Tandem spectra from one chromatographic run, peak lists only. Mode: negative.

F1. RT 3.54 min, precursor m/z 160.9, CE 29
|m/z|Intensity|
|---|---|
|161.0|29|
|142.9|25|
|133.0|97|
|131.0|83|
|130.2|11|
|116.8|100|
|114.9|12|
|112.9|55|
|100.9|47|
|98.9|10|
|96.9|18|
|88.7|28|
|72.8|38|
|58.7|15|

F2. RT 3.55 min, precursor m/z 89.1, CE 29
|m/z|Intensity|
|---|---|
|88.7|100|
|87.8|12|

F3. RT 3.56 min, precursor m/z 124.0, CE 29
|m/z|Intensity|
|---|---|
|123.8|87|
|109.7|3|
|105.8|4|
|104.8|44|
|103.8|13|
|96.8|10|
|92.8|5|
|91.7|11|
|90.6|11|
|79.6|73|
|61.7|100|
|60.6|8|
|59.6|6|

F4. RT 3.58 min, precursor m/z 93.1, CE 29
|m/z|Intensity|
|---|---|
|92.8|100|
|90.9|1|
|90.0|1|

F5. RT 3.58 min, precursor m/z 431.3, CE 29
|m/z|Intensity|
|---|---|
|262.2|11|
|261.0|100|
|188.0|7|
|186.9|88|
|125.0|5|

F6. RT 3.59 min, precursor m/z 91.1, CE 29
|m/z|Intensity|
|---|---|
|90.8|100|
|76.9|1|
|76.0|1|
|58.9|1|

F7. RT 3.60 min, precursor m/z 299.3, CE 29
|m/z|Intensity|
|---|---|
|282.3|9|
|281.2|43|
|264.3|9|
|263.2|38|
|219.2|14|
|211.2|7|
|201.2|25|
|193.1|8|
|183.1|20|
|181.0|8|
|165.0|9|
|155.0|13|
|144.0|8|
|142.9|100|

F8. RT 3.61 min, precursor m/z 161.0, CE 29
|m/z|Intensity|
|---|---|
|160.9|26|
|142.8|36|
|132.8|91|
|131.0|81|
|130.3|13|
|116.9|100|
|114.8|18|
|112.9|63|
|100.7|57|
|96.9|26|
|88.8|32|
|87.0|13|
|72.9|47|
|58.7|21|

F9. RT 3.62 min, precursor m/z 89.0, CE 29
|m/z|Intensity|
|---|---|
|88.8|100|
|75.9|1|
|75.0|1|

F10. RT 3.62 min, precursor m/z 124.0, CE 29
|m/z|Intensity|
|---|---|
|123.9|100|
|105.8|16|
|104.9|40|
|103.8|29|
|96.9|5|
|92.9|9|
|91.9|14|
|90.9|14|
|79.7|62|
|78.9|17|
|61.8|84|
|59.8|10|
|58.9|4|

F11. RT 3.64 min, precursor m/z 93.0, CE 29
|m/z|Intensity|
|---|---|
|92.7|100|
|72.9|1|

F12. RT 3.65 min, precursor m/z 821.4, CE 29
|m/z|Intensity|
|---|---|
|803.3|6|
|789.3|10|
|698.3|100|
|666.4|4|

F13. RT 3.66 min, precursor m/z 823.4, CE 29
|m/z|Intensity|
|---|---|
|804.4|4|
|803.4|5|
|790.3|4|
|789.3|7|
|700.3|6|
|699.3|50|
|698.3|100|

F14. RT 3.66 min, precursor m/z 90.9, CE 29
|m/z|Intensity|
|---|---|
|90.8|100|
|88.9|1|
|60.0|1|

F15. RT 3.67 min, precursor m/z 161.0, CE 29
|m/z|Intensity|
|---|---|
|161.0|23|
|142.9|28|
|132.8|68|
|130.8|100|
|130.1|15|
|116.9|72|
|114.8|13|
|112.8|47|
|102.9|10|
|100.8|44|
|96.8|23|
|88.9|25|
|82.7|12|
|72.8|38|

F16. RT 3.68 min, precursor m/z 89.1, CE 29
|m/z|Intensity|
|---|---|
|88.8|100|
|87.8|15|

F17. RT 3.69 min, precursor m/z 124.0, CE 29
|m/z|Intensity|
|---|---|
|123.9|100|
|105.9|3|
|104.9|41|
|104.0|27|
|92.9|9|
|92.0|9|
|91.0|15|
|79.7|67|
|78.7|8|
|61.8|100|
|60.0|2|
|58.9|2|

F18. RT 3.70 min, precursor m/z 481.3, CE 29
|m/z|Intensity|
|---|---|
|450.2|18|
|449.2|100|
|307.1|3|
|172.9|10|

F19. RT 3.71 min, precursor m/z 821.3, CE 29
|m/z|Intensity|
|---|---|
|804.4|7|
|803.4|33|
|789.5|4|
|771.4|4|
|699.4|20|
|698.3|100|
|666.3|5|

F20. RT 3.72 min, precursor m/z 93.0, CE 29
|m/z|Intensity|
|---|---|
|92.9|100|
|92.3|16|

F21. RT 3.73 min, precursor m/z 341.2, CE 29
|m/z|Intensity|
|---|---|
|324.3|2|
|323.2|49|
|305.1|9|
|287.2|20|
|254.1|2|
|253.1|100|
|235.1|3|
|227.2|3|
|209.1|3|
|171.0|5|

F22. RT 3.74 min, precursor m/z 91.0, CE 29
|m/z|Intensity|
|---|---|
|90.7|100|
|88.9|1|
|72.9|1|
|72.1|1|
|71.0|1|
|59.1|1|

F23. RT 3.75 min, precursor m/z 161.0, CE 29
|m/z|Intensity|
|---|---|
|160.9|22|
|142.8|25|
|132.9|77|
|130.9|86|
|130.1|13|
|116.9|100|
|114.8|19|
|112.9|47|
|100.8|48|
|96.9|23|
|88.8|17|
|82.8|11|
|72.8|36|
|58.7|10|

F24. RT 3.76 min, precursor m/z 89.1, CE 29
|m/z|Intensity|
|---|---|
|88.9|100|
|87.9|20|

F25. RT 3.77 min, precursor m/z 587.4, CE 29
|m/z|Intensity|
|---|---|
|570.4|4|
|569.3|10|
|432.4|8|
|431.3|44|
|418.3|17|
|417.3|100|
|261.2|5|
|187.0|6|
|172.9|3|

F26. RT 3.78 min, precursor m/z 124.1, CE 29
|m/z|Intensity|
|---|---|
|123.8|100|
|105.8|4|
|104.9|46|
|103.7|12|
|96.9|7|
|92.8|4|
|91.8|15|
|90.6|3|
|79.6|80|
|76.9|2|
|61.6|96|
|60.7|5|
|59.6|9|

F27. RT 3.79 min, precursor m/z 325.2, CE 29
|m/z|Intensity|
|---|---|
|308.2|16|
|307.2|100|
|289.3|10|
|280.1|5|
|279.2|28|
|264.3|9|
|263.2|58|
|124.9|2|

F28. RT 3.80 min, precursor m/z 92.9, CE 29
|m/z|Intensity|
|---|---|
|92.7|100|
|74.0|1|
|73.0|1|
|71.9|1|

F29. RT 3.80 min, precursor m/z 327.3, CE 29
|m/z|Intensity|
|---|---|
|309.2|13|
|308.1|100|
|290.2|9|
|282.3|2|
|281.2|3|
|280.2|28|
|279.3|2|
|265.3|6|
|264.2|58|
|263.2|5|

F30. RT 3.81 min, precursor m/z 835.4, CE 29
|m/z|Intensity|
|---|---|
|804.3|19|
|803.4|100|
|772.4|5|
|771.3|19|
|712.4|2|

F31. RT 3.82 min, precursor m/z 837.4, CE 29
|m/z|Intensity|
|---|---|
|805.4|10|
|804.4|36|
|803.5|100|
|773.5|2|
|772.6|7|
|771.6|14|
|712.5|2|

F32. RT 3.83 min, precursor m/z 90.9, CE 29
|m/z|Intensity|
|---|---|
|90.7|100|
|71.9|1|
|70.9|1|

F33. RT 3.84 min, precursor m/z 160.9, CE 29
|m/z|Intensity|
|---|---|
|161.0|34|
|143.0|22|
|132.8|89|
|130.8|100|
|116.8|72|
|115.1|10|
|112.9|49|
|100.9|50|
|98.9|10|
|96.8|16|
|88.8|21|
|84.9|12|
|72.8|40|
|58.7|17|

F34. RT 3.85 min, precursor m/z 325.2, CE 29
|m/z|Intensity|
|---|---|
|308.3|17|
|307.2|100|
|289.2|10|
|280.1|5|
|279.1|29|
|264.2|10|
|263.2|57|
|124.9|3|

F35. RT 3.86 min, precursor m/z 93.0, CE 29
|m/z|Intensity|
|---|---|
|92.7|100|
|64.1|1|

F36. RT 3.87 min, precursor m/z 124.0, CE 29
|m/z|Intensity|
|---|---|
|123.9|100|
|120.9|2|
|106.7|2|
|105.8|6|
|105.0|39|
|103.8|19|
|96.8|7|
|92.9|11|
|92.0|13|
|90.8|13|
|79.6|80|
|61.8|69|
|61.1|12|
|59.9|3|

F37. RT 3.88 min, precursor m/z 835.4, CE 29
|m/z|Intensity|
|---|---|
|804.4|33|
|803.3|100|
|772.4|15|
|771.4|30|
|727.4|4|
|712.4|5|

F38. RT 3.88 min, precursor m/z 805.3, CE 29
|m/z|Intensity|
|---|---|
|774.4|39|
|773.4|100|
|730.4|5|
|729.4|14|
|687.2|2|
|683.2|2|
|682.3|7|
|651.3|2|
|650.3|5|
|606.3|2|
|593.4|3|

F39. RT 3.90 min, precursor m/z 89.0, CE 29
|m/z|Intensity|
|---|---|
|88.7|100|
|87.7|16|

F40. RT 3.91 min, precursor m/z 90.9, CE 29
|m/z|Intensity|
|---|---|
|90.8|100|
|89.8|11|

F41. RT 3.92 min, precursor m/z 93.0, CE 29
|m/z|Intensity|
|---|---|
|92.8|100|
|91.8|4|

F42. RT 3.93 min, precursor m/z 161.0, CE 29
|m/z|Intensity|
|---|---|
|161.0|27|
|143.0|46|
|132.7|93|
|130.7|100|
|124.8|10|
|116.8|87|
|114.9|16|
|112.7|48|
|100.9|51|
|96.9|29|
|88.7|31|
|82.9|21|
|72.7|33|
|58.7|21|

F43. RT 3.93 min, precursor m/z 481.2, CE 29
|m/z|Intensity|
|---|---|
|450.3|13|
|449.2|100|
|307.0|8|
|275.0|6|
|173.0|7|

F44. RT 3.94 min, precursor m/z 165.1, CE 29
|m/z|Intensity|
|---|---|
|164.9|25|
|148.9|62|
|148.2|20|
|146.8|100|
|136.9|56|
|135.9|12|
|135.1|10|
|132.9|18|
|120.9|26|
|101.7|10|
|100.8|15|
|92.9|14|
|74.8|16|
|73.8|12|

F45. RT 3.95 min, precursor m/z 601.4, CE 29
|m/z|Intensity|
|---|---|
|584.4|2|
|583.4|8|
|432.3|19|
|431.3|100|
|261.2|4|
|187.0|8|

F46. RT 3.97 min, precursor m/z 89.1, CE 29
|m/z|Intensity|
|---|---|
|88.8|100|
|70.8|1|

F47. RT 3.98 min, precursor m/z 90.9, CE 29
|m/z|Intensity|
|---|---|
|90.8|100|
|89.0|1|

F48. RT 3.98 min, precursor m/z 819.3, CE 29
|m/z|Intensity|
|---|---|
|788.4|3|
|787.4|23|
|776.5|3|
|775.4|13|
|747.3|2|
|743.4|3|
|697.3|5|
|696.2|5|
|518.3|8|
|517.3|100|
|337.1|4|
|301.2|11|
|257.2|4|

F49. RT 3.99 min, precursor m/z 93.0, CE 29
|m/z|Intensity|
|---|---|
|92.8|100|
|71.9|1|
|61.0|1|

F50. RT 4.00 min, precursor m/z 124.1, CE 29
|m/z|Intensity|
|---|---|
|123.8|100|
|105.8|12|
|104.9|39|
|103.7|16|
|96.9|15|
|95.9|2|
|92.9|7|
|91.8|18|
|90.8|14|
|80.9|4|
|79.7|68|
|78.6|10|
|61.7|76|
|59.9|5|

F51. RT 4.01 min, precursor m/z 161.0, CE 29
|m/z|Intensity|
|---|---|
|161.0|34|
|142.8|33|
|132.9|100|
|130.9|98|
|130.0|13|
|116.8|91|
|114.9|16|
|112.8|68|
|100.9|61|
|96.8|30|
|88.8|40|
|84.8|16|
|72.9|47|
|58.8|22|

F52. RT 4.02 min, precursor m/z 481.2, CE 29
|m/z|Intensity|
|---|---|
|450.3|11|
|449.2|100|

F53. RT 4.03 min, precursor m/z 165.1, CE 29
|m/z|Intensity|
|---|---|
|164.9|33|
|148.8|46|
|147.9|11|
|147.0|100|
|136.9|62|
|135.8|17|
|132.9|20|
|120.9|22|
|101.9|17|
|100.9|12|
|92.7|19|
|86.9|8|
|74.7|13|
|73.7|21|

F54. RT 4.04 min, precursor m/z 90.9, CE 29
|m/z|Intensity|
|---|---|
|90.7|100|
|89.0|1|

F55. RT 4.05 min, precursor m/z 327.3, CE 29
|m/z|Intensity|
|---|---|
|310.2|18|
|309.1|100|
|282.3|3|
|281.3|16|
|266.3|15|
|265.2|91|
|242.1|4|
|237.2|2|

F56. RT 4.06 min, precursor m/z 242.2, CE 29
|m/z|Intensity|
|---|---|
|226.1|13|
|225.0|100|
|182.1|8|
|181.0|64|

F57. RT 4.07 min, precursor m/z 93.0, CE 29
|m/z|Intensity|
|---|---|
|92.7|100|
|90.9|1|

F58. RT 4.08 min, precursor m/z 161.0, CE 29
|m/z|Intensity|
|---|---|
|160.9|26|
|142.8|22|
|133.0|73|
|132.3|16|
|131.0|69|
|116.8|100|
|114.9|18|
|112.9|41|
|100.9|31|
|96.8|21|
|88.9|20|
|84.8|13|
|72.9|40|
|58.8|23|

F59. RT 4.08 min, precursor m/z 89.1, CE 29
|m/z|Intensity|
|---|---|
|88.8|100|
|87.8|13|

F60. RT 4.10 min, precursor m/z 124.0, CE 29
|m/z|Intensity|
|---|---|
|123.8|100|
|105.8|4|
|104.8|37|
|103.7|16|
|97.0|6|
|92.7|18|
|92.0|16|
|90.7|14|
|85.0|2|
|81.0|3|
|79.6|74|
|61.7|91|
|59.9|3|
|59.2|5|

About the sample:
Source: Nicotiana tabacum
Preparation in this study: Lyophilized leaf (6 mg) extracted in methanol with recovery standards on a MicroLab STAR system; split for LC and GC. LC-MS on Thermo LTQ in positive and negative ion modes.
This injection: method: LC-MS negative ion mode, Thermo LTQ; material: leaf; strain: White Burley
Dataset: M-CMV infected Nicotiana tabacum
